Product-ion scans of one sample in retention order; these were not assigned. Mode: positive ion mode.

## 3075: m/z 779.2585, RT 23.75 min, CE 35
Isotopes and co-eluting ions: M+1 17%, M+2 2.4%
309.0218 68
426.9593 49
572.1403 100
624.3313 68
660.7661 62

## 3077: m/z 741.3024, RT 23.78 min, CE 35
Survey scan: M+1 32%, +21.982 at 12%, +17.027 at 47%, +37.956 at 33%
534.8940 33
547.1160 40
570.8065 100
619.1912 40
700.5352 50

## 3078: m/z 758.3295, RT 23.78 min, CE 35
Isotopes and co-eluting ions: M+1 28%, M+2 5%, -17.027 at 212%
281.0405 51
449.2021 24
454.1787 14
464.3868 75
506.2167 100
560.2490 22
572.6912 19
625.8782 55
626.6089 89
668.2568 65

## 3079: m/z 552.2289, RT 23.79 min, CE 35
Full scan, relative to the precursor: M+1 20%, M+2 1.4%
165.0162 11
182.0841 100
382.3288 4

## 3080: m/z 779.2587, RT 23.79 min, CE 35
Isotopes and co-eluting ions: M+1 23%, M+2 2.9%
485.0939 44
609.2054 100
616.9611 25
645.0995 33
734.1324 28
756.1626 47

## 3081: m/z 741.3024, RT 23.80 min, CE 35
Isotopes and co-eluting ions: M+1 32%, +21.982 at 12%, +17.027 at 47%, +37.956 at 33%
254.8085 75
371.9384 68
557.1627 69
633.6404 100
648.1846 81

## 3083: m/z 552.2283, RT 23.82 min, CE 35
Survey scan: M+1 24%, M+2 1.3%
164.9863 16
182.0380 100

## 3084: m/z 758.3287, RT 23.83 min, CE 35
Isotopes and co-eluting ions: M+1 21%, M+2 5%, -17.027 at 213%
302.3144 10
367.8456 7
464.3979 24
506.1915 28
595.7441 10
626.2827 100
668.1343 28
704.3450 8
714.9050 8

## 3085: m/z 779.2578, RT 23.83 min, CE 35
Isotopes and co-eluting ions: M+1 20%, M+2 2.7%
511.4202 22
613.5759 100
645.2601 22

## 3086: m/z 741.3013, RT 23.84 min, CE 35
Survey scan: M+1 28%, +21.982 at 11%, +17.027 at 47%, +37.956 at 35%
393.0269 40
393.9460 69
425.1790 49
514.0688 64
528.7076 48
569.6903 59
579.9608 77
612.6797 36
733.4661 100

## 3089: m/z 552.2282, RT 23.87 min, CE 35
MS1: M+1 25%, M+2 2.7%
165.0211 13
182.0230 100

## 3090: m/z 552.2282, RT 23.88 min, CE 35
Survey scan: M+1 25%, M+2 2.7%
165.0229 12
181.9727 100
183.0736 7

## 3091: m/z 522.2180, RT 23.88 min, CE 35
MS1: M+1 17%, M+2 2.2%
165.0620 15
182.0453 100
210.2100 2
283.8246 3
336.1171 3
360.2975 5
390.2394 26
400.2927 2
458.1111 3
512.3117 3

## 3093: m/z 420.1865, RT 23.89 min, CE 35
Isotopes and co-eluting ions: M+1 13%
136.0090 8
165.0086 11
182.0454 100
401.2012 3

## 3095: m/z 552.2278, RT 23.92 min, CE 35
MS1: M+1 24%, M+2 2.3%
164.9583 13
182.0211 100
183.0970 5

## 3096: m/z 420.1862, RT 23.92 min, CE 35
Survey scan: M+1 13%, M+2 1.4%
136.0242 8
165.0056 13
181.9798 100

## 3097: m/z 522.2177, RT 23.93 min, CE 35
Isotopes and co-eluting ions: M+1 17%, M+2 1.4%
165.0884 18
182.0400 100
297.0887 2
337.3434 2
359.9115 5
372.2742 2
390.2822 44
475.9445 2
504.4882 4

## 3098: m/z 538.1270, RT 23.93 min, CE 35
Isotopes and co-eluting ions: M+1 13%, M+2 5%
231.0394 6
306.0773 10
317.0772 4
334.0605 100
409.0840 93
520.1945 12

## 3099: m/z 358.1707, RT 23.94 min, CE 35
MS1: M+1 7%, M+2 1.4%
151.0171 100
208.8203 3
253.1896 3
258.8822 5
277.2441 3
294.9107 19
312.9559 25
339.3308 12
348.9122 3
352.4051 3

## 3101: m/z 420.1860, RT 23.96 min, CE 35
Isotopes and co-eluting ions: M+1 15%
136.0511 7
146.9535 2
165.0378 16
181.9984 100

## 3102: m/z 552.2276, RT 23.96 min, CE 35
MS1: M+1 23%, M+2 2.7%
165.0338 13
182.0071 100
183.1118 4

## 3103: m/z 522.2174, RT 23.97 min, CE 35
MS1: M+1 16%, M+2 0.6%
149.8785 3
164.9716 7
182.0591 100
314.1530 5
390.3156 31
512.9031 2

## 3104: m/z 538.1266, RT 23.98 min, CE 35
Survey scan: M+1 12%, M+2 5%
231.0673 6
306.1050 9
317.1186 4
334.0844 100
409.1589 79
520.3121 13

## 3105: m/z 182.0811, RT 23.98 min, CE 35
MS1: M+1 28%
135.9760 26
164.9454 100

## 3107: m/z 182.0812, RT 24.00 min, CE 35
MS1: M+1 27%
135.9920 25
164.9399 100

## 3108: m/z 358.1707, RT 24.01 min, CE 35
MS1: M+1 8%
109.9586 5
151.0325 100
196.1028 3
295.0380 22
313.1525 13

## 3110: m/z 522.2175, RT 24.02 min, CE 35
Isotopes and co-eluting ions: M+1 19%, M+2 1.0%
165.1264 14
182.0905 100
182.9895 41
361.3069 27
390.1607 16
391.2495 23
419.3235 25
425.1565 20
477.0469 28
505.1830 42

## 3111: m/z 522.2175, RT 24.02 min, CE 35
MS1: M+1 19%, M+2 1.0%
164.9394 7
182.0717 100
183.1169 3
239.0341 4
277.1724 4
285.9434 3
405.9186 8
420.2256 3
480.1334 4
490.1025 3

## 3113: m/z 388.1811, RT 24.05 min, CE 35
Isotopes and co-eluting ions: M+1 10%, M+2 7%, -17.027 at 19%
162.8583 35
208.8587 100
226.0527 13
252.1656 19
269.9822 9
325.0050 97
369.8534 59
370.7943 83
379.3005 11
379.9378 9

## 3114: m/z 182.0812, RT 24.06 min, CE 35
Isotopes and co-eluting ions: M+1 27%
135.9984 25
164.9905 100

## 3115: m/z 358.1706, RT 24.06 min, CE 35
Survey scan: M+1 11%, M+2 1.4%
109.9852 9
151.0698 100
196.1992 5
208.8913 3
258.7646 6
295.0803 26
296.2859 4
312.9080 16
314.3159 3
339.7695 11

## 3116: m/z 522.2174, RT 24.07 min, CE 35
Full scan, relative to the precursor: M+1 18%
182.0495 100
183.0179 69
391.1737 33
394.2495 15
398.0983 18
405.0203 28
419.3625 27
425.0092 34
462.2241 18
504.8056 15

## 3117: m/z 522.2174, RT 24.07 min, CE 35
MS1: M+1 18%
165.0517 13
181.9458 100
270.7286 5
417.9899 7
418.9987 11
420.1019 5
478.5109 5
488.2545 5
506.0756 13
507.0837 5

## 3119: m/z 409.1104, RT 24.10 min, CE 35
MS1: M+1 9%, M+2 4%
272.1632 9
288.0599 13
291.0366 100
317.8895 10
334.1567 66
363.4406 9
365.2409 12
388.9247 13
390.4341 57
391.3078 73

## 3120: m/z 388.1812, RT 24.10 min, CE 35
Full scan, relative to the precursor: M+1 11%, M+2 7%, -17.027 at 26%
182.0338 14
208.7670 100
225.9709 13
229.2633 11
251.8594 23
325.0718 70
342.2529 21
364.9823 11
369.1456 14
369.9077 12

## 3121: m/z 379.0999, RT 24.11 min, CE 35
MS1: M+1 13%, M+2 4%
180.7834 7
261.0203 34
289.0057 7
326.1433 7
333.1461 31
335.2256 10
342.3307 8
357.9923 8
360.9725 100
369.1999 11

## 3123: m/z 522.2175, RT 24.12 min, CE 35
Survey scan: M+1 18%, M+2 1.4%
182.1119 100
183.1224 73
229.2208 11
315.0324 14
320.1310 12
352.6566 15
405.0972 16
425.2360 27
435.0379 20
504.1425 9

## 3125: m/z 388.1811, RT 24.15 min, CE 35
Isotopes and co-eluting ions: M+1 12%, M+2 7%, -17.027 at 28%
162.9497 30
208.9032 92
283.7809 14
295.2001 8
325.0522 100
352.1491 10
367.1236 11
369.3021 30
370.2813 35
370.9294 41

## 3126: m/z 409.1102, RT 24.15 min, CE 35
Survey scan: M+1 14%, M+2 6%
211.2264 16
212.1631 26
246.7954 17
290.9473 44
302.1312 12
317.1964 14
334.0812 75
365.0304 13
391.0433 100
399.0527 19

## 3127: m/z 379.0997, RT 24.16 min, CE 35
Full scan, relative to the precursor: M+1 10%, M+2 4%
146.0933 6
230.9443 10
260.9735 49
267.2055 10
291.0984 11
333.2101 20
335.1685 11
361.0980 100
370.3047 6
372.8366 13

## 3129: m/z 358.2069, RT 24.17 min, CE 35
109.9576 9
150.9702 100
178.0625 9
196.0654 35
208.9592 5
258.8651 4
295.1386 23
312.8950 15
339.8562 9
340.7195 36

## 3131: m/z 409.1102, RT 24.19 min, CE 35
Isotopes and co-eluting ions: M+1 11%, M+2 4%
211.0514 35
212.1921 22
222.1396 19
247.1741 32
290.9673 41
334.0480 100
359.1205 34
362.9527 24
385.7336 29
391.2117 77

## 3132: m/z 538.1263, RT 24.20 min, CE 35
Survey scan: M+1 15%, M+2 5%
231.0486 4
306.0624 8
307.1206 5
317.0924 4
334.0617 100
335.1508 48
409.1376 93
410.1482 46
520.2304 7
521.2599 8

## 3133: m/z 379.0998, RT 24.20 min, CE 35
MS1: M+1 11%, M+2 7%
181.0649 20
256.9056 15
281.8601 16
290.9044 23
315.2255 18
333.1928 18
335.1165 20
361.1772 100
364.2705 21
371.0992 23

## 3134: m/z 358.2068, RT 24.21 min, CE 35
109.9712 8
150.9554 100
178.0421 12
196.1494 45
208.9132 4
258.7896 5
294.9216 21
312.9199 19
339.7004 6
340.6880 38

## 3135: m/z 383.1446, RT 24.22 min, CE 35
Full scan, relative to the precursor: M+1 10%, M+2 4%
145.0531 3
203.0744 9
217.1112 5
221.1040 10
227.1248 3
245.1454 7
263.0434 62
347.2483 12
348.1773 4
365.2088 100

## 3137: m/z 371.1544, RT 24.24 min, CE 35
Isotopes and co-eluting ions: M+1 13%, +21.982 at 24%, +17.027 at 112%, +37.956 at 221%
133.0009 23
177.1174 22
209.0878 77
238.9649 58
309.0714 20
327.1377 29
327.9051 27
342.4242 21
353.2673 100
355.1459 37

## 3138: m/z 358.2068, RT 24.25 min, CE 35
109.9679 3
132.9108 3
151.0372 100
178.1012 6
196.1018 35
294.9673 25
312.2787 3
312.9509 14
339.6598 7
340.6531 38

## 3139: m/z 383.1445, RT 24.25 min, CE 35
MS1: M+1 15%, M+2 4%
145.1066 4
203.1355 8
217.0873 6
221.0562 11
227.1634 6
245.1585 10
263.1287 65
347.1818 14
348.1745 7
365.2180 100

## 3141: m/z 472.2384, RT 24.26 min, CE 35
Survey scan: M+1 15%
263.2446 33
279.2818 36
291.0745 48
322.3658 36
338.2918 33
341.0521 49
408.1940 35
426.1222 100
454.3654 31
455.2237 52

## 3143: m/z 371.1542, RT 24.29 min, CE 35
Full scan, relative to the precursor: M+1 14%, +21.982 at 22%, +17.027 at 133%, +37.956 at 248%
133.0031 17
202.9900 21
209.0769 28
238.9194 11
240.1654 7
280.2720 10
317.3809 8
324.3116 7
326.9308 14
352.9631 100

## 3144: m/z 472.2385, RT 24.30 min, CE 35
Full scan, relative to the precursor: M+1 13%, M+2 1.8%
149.1190 31
219.1829 36
264.1637 100
295.1884 32
303.1895 36
343.0257 34
357.3119 63
414.4774 52
454.6647 53
455.3782 50

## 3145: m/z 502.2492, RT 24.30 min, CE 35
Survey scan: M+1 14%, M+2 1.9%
208.9646 58
295.2115 100
296.7861 18
340.1130 63
370.3974 85
371.1031 89
426.1940 18
484.0828 36
485.2241 26
493.7912 23

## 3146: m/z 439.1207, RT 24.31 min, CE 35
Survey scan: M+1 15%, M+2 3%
277.2161 19
305.1309 52
306.0972 43
321.0964 27
386.1964 29
393.1052 23
420.2140 72
421.2159 100
428.1299 19
430.1378 19

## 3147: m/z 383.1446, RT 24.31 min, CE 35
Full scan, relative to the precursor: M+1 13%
203.0345 8
217.1311 6
221.0124 8
227.0921 3
245.1264 6
263.1147 65
329.3207 4
347.1358 10
348.1725 7
365.2491 100

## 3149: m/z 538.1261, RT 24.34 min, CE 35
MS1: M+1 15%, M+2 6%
231.0082 4
306.1248 10
317.1111 6
334.0850 100
409.1896 76
520.2669 12

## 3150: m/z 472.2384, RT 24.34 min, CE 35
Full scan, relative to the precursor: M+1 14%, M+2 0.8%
257.1159 37
264.0994 100
277.0605 34
340.1747 23
408.1590 32
425.9156 30
427.1816 42
449.1582 38
454.4016 28
462.8763 30

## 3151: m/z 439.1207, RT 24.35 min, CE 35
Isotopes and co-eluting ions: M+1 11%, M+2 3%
305.0324 100
306.2709 47
320.9877 23
351.1853 19
353.1157 22
366.0002 14
375.3031 29
393.2946 42
411.0660 22
421.2806 77

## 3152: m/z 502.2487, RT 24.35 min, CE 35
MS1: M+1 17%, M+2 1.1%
209.0682 31
238.9512 25
283.2104 21
325.1373 28
339.7872 16
370.3598 100
371.0601 38
402.1057 43
456.2198 23
458.4214 18

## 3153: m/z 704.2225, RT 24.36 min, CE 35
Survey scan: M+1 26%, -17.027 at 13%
219.0366 90
268.8300 21
287.1131 100
347.3242 45
365.0247 70
382.6662 19
451.1756 55
521.1024 93
658.1044 23
668.6310 21

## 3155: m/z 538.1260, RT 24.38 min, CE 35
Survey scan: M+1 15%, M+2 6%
231.0837 6
306.1547 10
317.1898 5
334.1241 100
409.1304 81
520.2165 11

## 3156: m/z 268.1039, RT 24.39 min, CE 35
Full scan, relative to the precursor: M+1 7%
135.8976 100

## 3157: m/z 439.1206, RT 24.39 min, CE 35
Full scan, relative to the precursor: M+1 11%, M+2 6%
230.9076 13
251.0531 26
305.0338 87
306.2011 29
356.3301 13
393.2286 54
402.4705 14
419.6768 12
421.2846 100
422.4545 13

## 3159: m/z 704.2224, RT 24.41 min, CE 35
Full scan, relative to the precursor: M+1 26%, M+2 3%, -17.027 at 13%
287.0618 49
303.1911 15
329.1238 22
347.0106 44
365.0798 100
451.5055 17
502.9363 17
520.8582 61
631.7830 22
649.3820 14

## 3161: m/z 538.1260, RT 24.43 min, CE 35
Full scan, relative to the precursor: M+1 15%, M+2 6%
231.1175 6
306.0497 11
317.1564 4
334.0564 100
409.1503 71
520.1917 11

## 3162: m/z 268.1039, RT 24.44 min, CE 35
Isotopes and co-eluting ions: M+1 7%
135.9278 100

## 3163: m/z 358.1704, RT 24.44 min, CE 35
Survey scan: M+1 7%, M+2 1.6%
148.0562 10
150.9383 100
160.0730 10
178.0896 16
196.0787 21
294.9150 15
312.8601 17
339.7938 10
341.1974 3
349.9416 4

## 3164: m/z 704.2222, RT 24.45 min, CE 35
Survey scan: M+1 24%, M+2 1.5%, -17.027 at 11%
218.8349 19
287.0562 20
303.0703 9
364.9094 100
375.0923 12
414.9988 8
450.2340 8
520.8193 16
542.0502 12
668.8224 14

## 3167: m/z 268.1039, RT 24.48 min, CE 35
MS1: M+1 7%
135.9048 100

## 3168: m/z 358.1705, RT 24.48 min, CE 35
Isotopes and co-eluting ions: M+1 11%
147.9697 4
151.0080 100
160.0317 5
178.0159 8
196.1306 10
258.9758 4
294.3433 5
295.0248 14
312.8738 15
339.3711 5

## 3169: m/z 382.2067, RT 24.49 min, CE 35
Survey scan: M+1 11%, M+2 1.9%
132.0321 100
174.8365 3
220.1963 7
235.0704 6
251.2491 3
253.0974 4
262.2445 4
341.2114 3
359.1368 4
363.7489 9

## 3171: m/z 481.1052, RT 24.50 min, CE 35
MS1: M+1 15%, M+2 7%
305.2279 3
352.0762 100
463.2245 7

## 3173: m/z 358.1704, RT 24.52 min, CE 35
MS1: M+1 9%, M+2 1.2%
132.9877 3
151.0248 100
178.0213 3
194.0732 5
196.0030 4
258.7600 4
295.0553 15
313.0207 18
339.8954 12
340.7096 26

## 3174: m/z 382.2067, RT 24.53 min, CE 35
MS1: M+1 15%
132.0101 100
220.1416 5
235.0799 9
252.0693 3
286.1559 6
336.1174 5
337.9749 3
340.8133 3
345.9464 4
364.1898 10

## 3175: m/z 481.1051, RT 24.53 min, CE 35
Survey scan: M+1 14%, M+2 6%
305.2738 2
333.9873 2
352.1334 100
463.2086 9

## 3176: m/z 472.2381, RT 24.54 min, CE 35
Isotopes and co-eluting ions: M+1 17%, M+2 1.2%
245.2118 100
246.2688 41
247.2603 25
298.9928 40
339.3613 29
349.8519 24
398.0406 26
426.7610 26
432.3000 23
455.4585 29

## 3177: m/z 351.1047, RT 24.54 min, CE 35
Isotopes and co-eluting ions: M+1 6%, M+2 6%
166.0034 9
175.1309 13
176.0180 27
209.0725 37
219.1380 100
232.0034 7
253.1183 84
305.0601 22
307.1445 38
333.1324 24

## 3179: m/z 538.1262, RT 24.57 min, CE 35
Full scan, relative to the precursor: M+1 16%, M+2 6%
231.0080 5
306.1388 12
307.1175 5
317.0831 3
334.0536 100
335.1172 57
409.0610 84
410.1783 52
520.2462 10
521.3054 11

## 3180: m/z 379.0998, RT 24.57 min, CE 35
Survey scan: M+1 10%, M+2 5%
181.1692 32
182.1495 20
217.0542 18
247.1540 27
272.1956 14
277.0561 16
291.0174 17
324.2974 14
333.2264 36
361.1997 100

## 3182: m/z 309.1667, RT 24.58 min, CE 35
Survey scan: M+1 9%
172.1418 3
179.0656 2
180.0648 2
224.1814 100
250.2011 5
262.9684 4
291.0605 7
292.3081 2

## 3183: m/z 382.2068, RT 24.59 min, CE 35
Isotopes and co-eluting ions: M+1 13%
132.0581 100
202.8383 5
220.0000 13
235.1424 11
252.9426 5
286.6913 4
323.3176 4
336.3454 6
341.0402 3
364.0458 19

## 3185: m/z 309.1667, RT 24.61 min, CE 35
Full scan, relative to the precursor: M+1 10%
178.9508 2
180.0728 2
224.0750 100
250.1773 5
263.0193 3
291.0312 6
292.3221 2

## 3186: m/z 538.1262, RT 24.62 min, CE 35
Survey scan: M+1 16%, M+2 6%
231.0405 6
306.1147 11
307.1829 5
317.1418 4
334.0638 100
335.0290 52
409.0770 83
410.1584 47
520.1998 9
521.2525 10

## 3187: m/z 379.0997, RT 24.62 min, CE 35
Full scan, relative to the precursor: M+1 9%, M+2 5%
180.9145 38
297.6989 14
330.2959 11
333.0669 16
334.3684 23
335.1468 18
347.3137 10
361.1436 100
370.1726 14
371.0569 24

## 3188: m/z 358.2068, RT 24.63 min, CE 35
132.8950 3
150.9919 100
196.0853 4
208.8861 3
259.0100 5
294.9688 19
312.8170 17
339.7007 5

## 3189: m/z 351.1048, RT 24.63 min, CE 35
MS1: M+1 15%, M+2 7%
166.1293 7
175.1152 17
176.1588 29
208.9935 40
219.0887 100
232.0576 13
252.9972 94
305.1257 26
307.0963 73
333.0245 72

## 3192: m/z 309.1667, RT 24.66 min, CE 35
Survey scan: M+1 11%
172.0669 2
179.0604 3
224.1319 100
250.0806 5
263.0013 5
291.0439 8
292.1739 2

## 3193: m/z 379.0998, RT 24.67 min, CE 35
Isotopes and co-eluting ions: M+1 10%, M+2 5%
181.9691 9
247.1765 12
299.1123 8
313.1058 6
332.1366 11
333.0054 17
335.0371 14
361.1914 100
369.4041 6
371.0187 9

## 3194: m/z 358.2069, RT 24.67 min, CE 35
133.0658 3
150.9764 100
196.1205 9
294.3511 3
295.0504 16
312.9447 20
339.7271 5
340.6517 33

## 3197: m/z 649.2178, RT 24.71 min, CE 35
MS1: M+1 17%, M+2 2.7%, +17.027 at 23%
284.9297 30
309.2108 54
342.8064 52
367.0772 48
477.2794 56
478.9271 24
559.2783 36
603.1705 24
630.3287 46
631.3888 100

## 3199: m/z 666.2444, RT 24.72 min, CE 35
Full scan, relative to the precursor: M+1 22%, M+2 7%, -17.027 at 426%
364.8141 14
415.1288 11
458.9113 12
464.9833 9
474.8849 8
495.7670 24
516.5199 16
631.2349 8
647.7109 18
648.7812 100

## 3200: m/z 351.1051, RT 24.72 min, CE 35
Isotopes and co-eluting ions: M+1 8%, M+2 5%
176.1502 21
209.0476 51
219.0581 97
232.0147 16
253.1082 100
288.7366 14
305.0967 43
307.0906 60
333.1670 68
342.2097 24

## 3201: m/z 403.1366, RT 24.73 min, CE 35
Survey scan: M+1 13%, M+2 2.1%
162.9210 9
223.1951 14
305.2798 15
321.3005 8
331.0915 9
340.7514 15
358.9942 15
370.7231 9
375.4344 16
385.1709 100

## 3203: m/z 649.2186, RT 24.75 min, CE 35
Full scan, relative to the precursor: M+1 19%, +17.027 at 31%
308.0141 62
347.9850 99
365.0365 88
421.0273 54
464.2627 96
487.0740 77
500.2361 73
546.4501 58
602.9130 46
631.0998 100

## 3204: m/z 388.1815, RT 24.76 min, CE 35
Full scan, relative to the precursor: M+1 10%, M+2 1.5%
208.8170 60
226.1201 23
259.2163 32
324.9622 25
342.2195 24
352.2538 21
369.2228 72
370.2144 100
370.9506 35
379.0205 66

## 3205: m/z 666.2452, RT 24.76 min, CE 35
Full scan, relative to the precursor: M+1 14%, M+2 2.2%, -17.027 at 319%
248.9160 23
326.9686 24
417.2673 31
457.1752 17
473.2242 18
515.2881 18
517.0151 19
631.5064 18
648.4362 40
649.2139 100

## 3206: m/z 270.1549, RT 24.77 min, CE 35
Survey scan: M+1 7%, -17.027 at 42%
228.9152 4
242.2350 2
251.2742 5
253.0896 100
255.1465 3

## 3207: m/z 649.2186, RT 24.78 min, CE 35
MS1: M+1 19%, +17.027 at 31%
268.3007 28
291.0782 32
326.0273 32
424.1677 26
529.3502 19
536.1376 21
548.1776 26
561.7874 100
590.0781 58
631.2223 26

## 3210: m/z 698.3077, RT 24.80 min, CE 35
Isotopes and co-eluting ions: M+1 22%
394.9999 30
454.2928 26
527.5338 56
535.3073 100
565.2936 55
593.8548 55

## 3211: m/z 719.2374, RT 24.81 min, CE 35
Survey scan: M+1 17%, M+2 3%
247.1729 41
307.3499 29
395.2328 100
456.4254 32
510.2124 28
556.4105 33
587.4683 28
701.5988 25

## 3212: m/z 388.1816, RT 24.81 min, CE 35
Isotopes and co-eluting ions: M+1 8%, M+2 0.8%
114.9664 7
175.1499 7
226.0942 15
238.7356 12
256.1434 9
259.2220 32
324.9248 22
369.2360 48
370.2190 100
371.0324 72

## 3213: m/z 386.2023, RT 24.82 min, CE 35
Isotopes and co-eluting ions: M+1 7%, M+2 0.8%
224.0639 35
229.2484 29
254.1513 50
259.2640 64
294.9758 54
324.3817 100
349.3393 41
351.2404 61
368.3191 100
369.1734 87

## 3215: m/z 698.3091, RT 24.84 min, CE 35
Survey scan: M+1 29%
302.2534 56
304.1404 41
327.2811 64
364.7386 41
434.3392 46
565.1631 46
598.1652 41
662.2482 73
680.5081 100

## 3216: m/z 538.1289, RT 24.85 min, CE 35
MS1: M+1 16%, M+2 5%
230.9835 6
306.0819 12
317.1544 6
334.0706 100
368.1029 12
395.0992 10
409.0843 79
434.1365 2
472.0829 4
520.2629 13

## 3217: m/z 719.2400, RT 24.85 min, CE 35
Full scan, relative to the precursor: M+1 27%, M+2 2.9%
369.2662 9
378.1365 54
379.4644 11
511.1051 10
548.2488 100
551.1053 28
629.6619 11
700.8381 35
715.4310 10

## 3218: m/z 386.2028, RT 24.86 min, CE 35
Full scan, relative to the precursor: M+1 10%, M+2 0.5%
114.9263 47
229.1967 25
258.9211 20
294.9410 100
340.3884 61
342.3505 17
350.6821 45
367.1757 15
369.3246 19
376.9062 15

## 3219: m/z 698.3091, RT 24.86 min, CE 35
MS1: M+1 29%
328.7595 19
423.5568 42
623.0790 100
667.0822 47

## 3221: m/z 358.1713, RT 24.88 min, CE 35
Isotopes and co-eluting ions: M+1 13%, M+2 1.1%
115.0089 7
149.9752 4
150.9720 9
178.9586 4
196.0984 5
208.9507 12
258.7631 35
294.8719 100
312.2636 3
341.1061 23

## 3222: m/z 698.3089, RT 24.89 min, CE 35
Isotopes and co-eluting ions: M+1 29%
283.2141 48
376.1720 36
442.2242 39
517.5317 42
550.1660 27
608.6386 48
611.8826 30
632.1668 100
641.8548 42
675.2331 39

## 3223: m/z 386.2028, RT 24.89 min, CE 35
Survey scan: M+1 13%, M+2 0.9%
178.0607 18
223.2504 8
254.2730 37
258.8836 61
295.0200 100
299.2804 13
340.4025 28
342.2678 8
365.2353 19
368.8515 67

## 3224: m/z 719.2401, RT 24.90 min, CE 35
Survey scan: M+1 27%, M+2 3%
273.3349 17
395.1821 47
526.0771 29
541.9378 21
548.3831 100

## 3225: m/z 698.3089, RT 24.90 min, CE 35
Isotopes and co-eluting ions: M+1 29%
552.2817 43
590.0965 100
594.5596 40

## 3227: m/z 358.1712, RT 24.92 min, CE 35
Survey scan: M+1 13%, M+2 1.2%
114.8873 5
150.9684 4
196.0219 9
208.9340 11
225.9694 3
258.2645 14
258.8980 24
294.3105 19
295.0284 100

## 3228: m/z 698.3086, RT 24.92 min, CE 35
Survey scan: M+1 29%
236.7802 35
435.2645 100
528.2280 62
567.1615 35
592.8536 79

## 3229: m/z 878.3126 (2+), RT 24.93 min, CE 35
745.0356 100

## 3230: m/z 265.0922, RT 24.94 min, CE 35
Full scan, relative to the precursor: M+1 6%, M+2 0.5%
132.8905 4
144.9591 10
149.0212 4
174.9003 3
190.8746 5
210.8610 4
229.0129 100
230.1740 4
247.0320 54
249.0609 10

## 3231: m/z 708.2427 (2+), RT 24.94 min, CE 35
365.2733 3
366.9552 4
367.8846 8
471.1502 8
472.1455 6
497.2270 5
499.1693 9
537.3405 100
538.1517 60
574.5321 5

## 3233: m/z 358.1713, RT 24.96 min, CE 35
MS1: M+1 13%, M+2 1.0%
114.8864 5
150.0184 3
163.0530 3
196.1522 10
208.9087 11
225.9355 3
257.9669 3
258.7694 27
276.7613 2
294.8647 100

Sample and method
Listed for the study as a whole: Petroselinum crispum, blank sample
Mass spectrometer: LTQ-FT (Thermo Fisher Scientific)
Sample: tissue: shoot; cultivar: Paramount; treatment: cultivation shelf grown; organism: Petroselinum crispum
Title: LC-MS analysis of parsley
Accession: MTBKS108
